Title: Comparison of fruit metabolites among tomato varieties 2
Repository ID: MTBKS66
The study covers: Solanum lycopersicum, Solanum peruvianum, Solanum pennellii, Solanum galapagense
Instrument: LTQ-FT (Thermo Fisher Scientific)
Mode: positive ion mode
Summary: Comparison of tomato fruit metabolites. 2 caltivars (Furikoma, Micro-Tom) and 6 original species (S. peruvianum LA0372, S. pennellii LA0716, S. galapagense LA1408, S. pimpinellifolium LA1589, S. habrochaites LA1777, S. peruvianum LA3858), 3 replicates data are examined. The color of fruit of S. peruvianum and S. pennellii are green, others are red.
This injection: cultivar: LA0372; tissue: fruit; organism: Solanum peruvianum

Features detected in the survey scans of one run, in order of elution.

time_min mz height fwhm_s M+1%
36.03 377.041 7.1e4 14 -
36.22 380.032 1.3e5 13 13
36.22 236.184 6.8e4 7 -
36.25 327.008 1.2e5 14 7
36.30 235.180 4.8e5 39 15
36.30 380.032 1.3e5 16 13
36.54 235.181 4.6e5 8 -
36.67 235.180 4.9e5 16 15
36.67 380.032 1.5e5 77 14
36.67 377.041 8.0e4 38 -
36.70 1101.695 5.7e4 1220 -
36.74 235.181 4.3e5 13 13
37.12 235.180 4.7e5 22 14
37.12 478.292 2.2e5 11 23
37.12 377.041 7.4e4 32 -
37.30 235.180 5.1e5 20 -
37.39 377.041 7.1e4 7 -
37.49 380.032 1.4e5 37 16
37.58 810.916 2.2e5 1872 -
37.58 609.270 7.9e4 42 -
37.61 235.181 4.9e5 7 -
37.67 379.038 7.2e4 96 -
37.70 236.184 7.5e4 42 -
37.82 478.293 8.4e4 9 -
37.86 235.181 4.9e5 9 -
38.01 235.180 5.3e5 44 14
38.01 415.211 3.3e5 7 22
38.03 376.039 4.7e5 7 -
38.03 432.238 1.5e5 12 24
38.03 1023.486 1.0e5 14 65
38.03 846.443 9.9e4 10 50
38.03 790.243 7.3e4 14 42
38.25 376.039 5.2e5 8 -
38.28 236.184 7.4e4 13 -
38.34 236.184 7.2e4 28 -
38.34 377.041 7.1e4 36 -
38.44 235.181 4.7e5 9 -
38.53 378.035 5.3e5 986 -
38.72 235.180 5.3e5 24 -
38.80 520.340 4.1e5 11 26
38.80 379.039 7.0e4 13 -
38.85 236.184 7.7e4 30 12
38.93 379.038 7.1e4 14 9
39.12 377.042 7.3e4 31 -
39.18 380.032 1.5e5 87 -
39.24 377.041 6.9e4 9 -
39.37 235.180 5.6e5 55 14
39.40 376.038 5.5e5 94 14
39.43 380.032 1.5e5 28 -
39.55 379.039 7.3e4 43 -
39.61 235.181 5.2e5 5 -
39.61 811.418 1.1e5 1419 -
39.63 376.039 5.1e5 5 13
39.66 520.340 2.3e5 12 24
39.69 377.041 7.6e4 15 -
39.71 235.181 5.2e5 10 -
39.89 376.039 5.0e5 9 15
39.89 235.181 5.0e5 9 -
39.95 235.180 5.5e5 18 13
39.95 376.038 5.3e5 46 14
39.95 454.293 1.8e5 11 19
40.01 235.181 5.0e5 11 15
40.04 378.036 5.3e5 13 -
40.04 376.039 5.1e5 7 -
40.04 380.032 1.5e5 36 17
40.07 236.184 8.2e4 9 -
40.28 235.180 5.8e5 24 -
40.43 378.036 4.9e5 16 17
40.50 235.180 5.8e5 22 -
40.50 377.042 7.7e4 14 -
40.64 716.522 5.8e5 262 -
40.64 377.042 7.2e4 14 -
40.88 716.507 6.3e4 258 -
40.94 235.180 6.2e5 24 13
40.94 376.038 5.8e5 59 14
40.99 376.039 5.3e5 7 15
41.11 376.039 5.0e5 7 15
41.34 235.180 5.7e5 26 14
41.34 338.342 6.0e4 62 -
41.45 540.613 1.3e5 677 78
41.45 377.042 8.0e4 7 -
41.45 379.039 7.5e4 26 -
41.51 717.527 2.4e5 262 -
41.51 380.033 1.4e5 9 -
41.54 236.184 7.3e4 7 -
41.66 376.039 4.8e5 7 -
41.69 236.184 8.3e4 19 -
41.78 376.038 5.4e5 26 14
41.89 379.039 7.5e4 9 -
41.98 376.039 5.4e5 7 14
41.98 236.184 8.5e4 73 -
42.20 376.038 5.3e5 21 15
42.20 379.039 7.6e4 9 -
42.29 876.608 7.1e4 45 -
42.49 592.450 6.4e4 10 37
42.55 376.038 5.6e5 28 -
42.58 379.039 7.4e4 29 9
42.64 235.181 6.0e5 86 -
42.68 377.042 8.1e4 9 -
42.74 378.036 5.8e5 9 14
